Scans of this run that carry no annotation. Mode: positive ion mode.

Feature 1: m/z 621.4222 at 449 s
74.0970 100
183.1621 48
185.1592 11
147.1850 10
166.0282 3
305.0129 2

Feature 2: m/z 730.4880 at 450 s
183.1622 100
74.0970 99
185.1589 19
147.1854 14
303.3410 6
292.2288 5
303.3092 4
161.8395 4
280.1146 4
78.0769 3

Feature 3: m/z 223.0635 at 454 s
149.0121 100
131.0015 45
167.0226 24
56.9654 20
91.0576 18
223.0651 11
207.0314 10
209.0109 9
100.9913 8
73.0474 7

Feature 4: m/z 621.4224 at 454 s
74.0970 100
183.1622 50
185.1592 13
147.1854 10
303.3203 8
365.2647 3
601.2673 3

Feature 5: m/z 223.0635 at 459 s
149.0120 100
131.0016 45
167.0217 29
56.9654 22
223.0637 22
209.0108 13
73.0474 10
91.0576 9
100.9904 7
207.0325 7

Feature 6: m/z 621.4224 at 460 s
74.0969 100
183.1623 49
216.7499 12
147.1849 10
185.1595 9
303.3242 5
216.7749 4
292.8691 2
273.7759 2

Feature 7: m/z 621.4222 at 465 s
74.0969 100
183.1622 58
185.1588 14
147.1855 12
124.0511 4
595.2485 3
523.0364 3
305.0982 3
158.8433 3
53.0447 3

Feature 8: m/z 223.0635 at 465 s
149.0121 100
131.0017 37
167.0227 26
56.9655 19
223.0637 18
209.0101 12
91.0580 11
73.0473 8
57.9637 5

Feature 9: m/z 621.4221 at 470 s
74.0969 100
183.1622 53
185.1583 14
147.1852 9
105.9450 3

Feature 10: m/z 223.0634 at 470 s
149.0121 100
131.0018 60
167.0229 32
56.9654 22
209.0109 17
91.0575 16
73.0473 14
223.0654 12
172.0275 11
207.0312 8

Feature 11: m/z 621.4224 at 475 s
74.0970 100
183.1622 56
185.1594 17
147.1858 12
350.7084 3
563.6357 3
352.9517 3
389.0335 3
80.0310 2

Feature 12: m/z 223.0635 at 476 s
149.0121 100
131.0015 49
167.0218 26
56.9654 22
209.0121 18
223.0637 16
73.0473 14
91.0578 11
207.0322 10
112.9907 10

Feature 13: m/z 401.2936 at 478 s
74.0970 100
183.1620 12
216.8652 10
216.8914 5
303.3349 4
147.1853 4
57.0706 3
188.8623 3
137.8187 2
65.9412 2

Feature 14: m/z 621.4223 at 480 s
74.0970 100
183.1622 50
147.1854 13
185.1596 12
303.3318 8
255.8608 3
390.1232 3
115.0331 2
54.0372 2

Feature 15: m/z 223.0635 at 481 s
149.0121 100
131.0016 42
56.9654 19
167.0223 19
209.0118 11
112.9909 10
223.0658 10
73.0473 8
207.0333 6
91.0575 6

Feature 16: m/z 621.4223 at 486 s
74.0970 100
183.1622 49
218.1635 13
185.1596 11
147.1857 9
303.3197 4
377.1039 3
75.1002 2
57.0757 2
55.9277 2

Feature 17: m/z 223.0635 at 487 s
149.0121 100
131.0015 40
167.0224 27
56.9654 23
91.0574 13
209.0116 12
73.0474 10
223.0649 10
172.0295 10
207.0324 7

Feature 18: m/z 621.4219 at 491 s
74.0970 100
183.1620 50
216.7505 17
185.1591 16
147.1853 11
303.3134 4
303.3474 4
216.7762 4
83.9608 3
182.8802 3

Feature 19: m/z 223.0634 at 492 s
149.0120 100
131.0016 42
167.0225 21
56.9654 16
209.0118 10
91.0576 7
73.0472 7
207.0337 7

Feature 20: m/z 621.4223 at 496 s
74.0969 100
183.1622 55
216.7680 18
147.1855 10
185.1592 10
303.3347 5
388.0000 3
180.1367 3
116.1156 3
243.0426 3

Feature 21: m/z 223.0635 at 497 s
149.0121 100
131.0015 49
167.0227 33
223.0632 20
91.0579 17
56.9654 14
207.0328 11
73.0474 7
70.0043 6
53.0498 6

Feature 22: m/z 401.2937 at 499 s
74.0970 100
183.1627 12
218.1959 11
147.1854 3
303.3215 2
79.9157 2
69.1024 2
78.9272 2

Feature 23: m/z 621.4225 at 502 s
74.0970 100
183.1622 53
216.7710 16
185.1589 11
147.1855 10
303.3280 6
216.7452 5
541.4877 3
58.0665 2
84.0974 2

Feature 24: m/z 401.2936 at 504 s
74.0970 100
183.1624 13
218.0211 11
147.1853 4
303.3307 3
153.8366 2
318.8465 2
327.0738 2
135.9997 2

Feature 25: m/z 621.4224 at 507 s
74.0970 100
183.1622 49
185.1590 11
147.1855 10
221.0563 8
57.0703 3
352.9054 3
85.8755 2

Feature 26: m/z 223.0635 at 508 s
149.0121 100
131.0015 37
167.0231 26
56.9655 20
223.0659 14
91.0578 13
73.0474 12
209.0121 10
207.0336 9
172.0277 9

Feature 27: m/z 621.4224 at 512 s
74.0970 100
183.1622 51
216.7505 14
185.1588 13
147.1854 12
216.7771 8
303.3379 3
97.0423 3
275.7560 3
162.0922 3

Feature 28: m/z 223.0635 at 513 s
149.0120 100
131.0014 43
167.0231 20
56.9656 20
223.0658 12
91.0580 11
73.0475 11
209.0118 10
98.9757 9
207.0323 9

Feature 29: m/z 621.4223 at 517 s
74.0970 100
183.1621 55
216.8800 20
185.1587 13
147.1861 9
303.3272 7
150.1978 3
292.8367 3
554.5844 3
394.8902 3

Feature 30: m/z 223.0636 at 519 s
149.0120 100
131.0014 39
167.0223 22
56.9653 18
209.0114 13
91.0576 13
73.0473 10
223.0650 9
207.0332 6
100.9914 6

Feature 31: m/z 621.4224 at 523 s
74.0970 100
183.1623 50
185.1597 17
216.7685 17
147.1850 10
303.3172 5
231.2363 3
303.3504 3
490.4423 3

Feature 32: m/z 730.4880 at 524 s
74.0970 100
183.1623 93
218.1620 21
185.1589 16
147.1855 13
303.3350 6
308.3345 4
108.0366 4

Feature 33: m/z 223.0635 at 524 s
149.0121 100
131.0015 38
167.0224 28
56.9655 21
209.0114 13
73.0473 13
223.0650 13
91.0579 11
172.0280 10
112.9907 6

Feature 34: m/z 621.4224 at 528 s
74.0969 100
183.1621 54
185.1594 15
147.1855 10
221.0456 5
198.0798 3
221.0659 3
178.8011 3
112.9383 3

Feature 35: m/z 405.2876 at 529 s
74.0969 100
218.1564 31
303.3252 11
308.0537 8
250.7845 7
289.7591 7
128.0755 6
105.9890 6
129.8696 6
395.2606 5

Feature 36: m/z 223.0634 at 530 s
149.0120 100
131.0014 52
167.0223 29
56.9655 23
223.0636 21
91.0581 15
209.0121 13
73.0474 12
112.9916 10
172.0288 7

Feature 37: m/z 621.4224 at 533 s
74.0969 100
183.1622 56
216.7606 22
185.1591 14
147.1854 9
303.3142 4
303.3479 4
94.0992 3
108.0595 3
73.0804 3

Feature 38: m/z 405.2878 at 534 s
74.0970 100
218.1554 25
303.3196 12
223.8335 7
376.7840 6
185.1590 6
239.2361 6
63.0394 5

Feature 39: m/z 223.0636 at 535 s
149.0121 100
131.0016 44
167.0229 28
223.0640 19
56.9655 19
209.0109 12
100.9912 12
112.9904 8
73.0476 8
91.0577 7

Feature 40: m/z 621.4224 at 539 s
74.0970 100
183.1624 57
216.7708 14
185.1596 13
147.1855 10
216.7453 5
303.3221 3
190.0078 3
319.3840 3
149.0956 3

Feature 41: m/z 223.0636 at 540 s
149.0124 100
131.0015 52
167.0226 35
91.0577 19
56.9653 17
223.0652 11
73.0470 10
172.0274 9
209.0111 9
207.0316 8

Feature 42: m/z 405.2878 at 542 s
74.0969 100
218.1499 31
303.3317 12
235.1839 6
57.0706 5

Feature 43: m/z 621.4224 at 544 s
74.0970 100
183.1623 51
185.1585 12
147.1855 11
618.0766 3

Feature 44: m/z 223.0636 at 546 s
149.0122 100
131.0013 44
167.0226 26
223.0641 18
56.9653 14
209.0109 10
172.0273 10
73.0476 9
171.0133 8
91.0579 6

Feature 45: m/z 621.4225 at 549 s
74.0970 100
183.1623 50
216.7624 19
185.1597 12
147.1854 8
303.3405 5
474.3155 2
51.8942 2

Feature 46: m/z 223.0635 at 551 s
149.0120 100
131.0016 40
223.0641 24
167.0231 20
56.9655 19
209.0121 13
91.0577 10
73.0476 8
172.0285 6
100.9906 5

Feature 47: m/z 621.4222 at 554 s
74.0970 100
183.1621 52
185.1593 14
147.1856 10
303.3333 5
386.3376 3
442.1490 3
96.8759 3
77.0977 2
122.1323 2

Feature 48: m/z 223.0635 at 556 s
149.0121 100
131.0017 43
223.0647 33
167.0226 22
209.0113 21
207.0324 18
91.0575 17
56.9654 17
73.0473 15
100.9913 6

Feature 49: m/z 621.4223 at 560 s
74.0970 100
183.1620 48
216.7720 15
185.1598 14
147.1858 9
303.3462 5
303.3119 4
216.7470 4
550.4529 3
100.9765 2

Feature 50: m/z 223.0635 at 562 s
149.0118 100
131.0016 36
167.0222 27
56.9654 16
209.0122 16
171.0134 15
91.0576 11
207.0320 11
172.0274 9
197.0647 9

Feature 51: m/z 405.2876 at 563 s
74.0970 100
218.1368 18
185.1589 14
125.8507 6
351.0689 6

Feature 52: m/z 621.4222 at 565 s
74.0970 100
183.1622 56
185.1590 13
147.1853 9
77.9540 3
293.1429 3
471.7327 3
397.2100 3
146.9078 3

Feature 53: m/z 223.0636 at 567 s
149.0121 100
131.0016 56
167.0225 31
56.9655 22
73.0471 13
209.0110 12
91.0579 12
223.0661 10
105.0335 9
172.0273 8

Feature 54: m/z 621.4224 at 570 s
74.0970 100
183.1622 55
185.1594 15
147.1854 12
459.2543 9
404.7512 3
296.3586 3

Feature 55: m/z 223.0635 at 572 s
149.0122 100
131.0013 34
167.0222 24
56.9653 21
223.0633 19
91.0579 12
172.0271 8
73.0470 8
209.0114 8
197.0667 8

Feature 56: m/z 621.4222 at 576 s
74.0969 100
183.1622 56
216.7602 19
185.1582 10
147.1854 9
303.3260 5
177.9445 2
67.9841 2

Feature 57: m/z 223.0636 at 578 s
149.0122 100
131.0016 35
167.0221 33
56.9654 18
91.0575 16
223.0644 12
73.0471 11
88.9057 6
112.9905 6
93.0547 6

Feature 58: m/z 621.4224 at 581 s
74.0970 100
183.1623 47
185.1591 14
216.7731 13
216.7469 9
147.1851 9
303.3280 8
494.5220 3
126.0391 3
471.9106 3

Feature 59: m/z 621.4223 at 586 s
74.0970 100
183.1623 48
216.7728 17
185.1584 12
147.1855 9
216.7472 4
303.3365 4
217.0432 3
102.0095 3
373.2133 3

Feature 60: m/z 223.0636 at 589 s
149.0122 100
131.0016 42
167.0229 19
56.9655 18
223.0650 13
171.0144 10
209.0120 9
91.0581 9
207.0325 8
100.9912 8

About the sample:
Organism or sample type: Synechococcus elongatus
Instrument: Q Exactive HF
Study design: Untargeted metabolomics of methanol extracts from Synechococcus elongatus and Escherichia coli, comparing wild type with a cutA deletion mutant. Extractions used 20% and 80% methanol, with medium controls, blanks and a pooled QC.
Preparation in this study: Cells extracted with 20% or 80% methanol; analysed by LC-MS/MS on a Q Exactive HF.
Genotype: wild type
Strain: PCC 7942
Extract: 80% methanol
Project: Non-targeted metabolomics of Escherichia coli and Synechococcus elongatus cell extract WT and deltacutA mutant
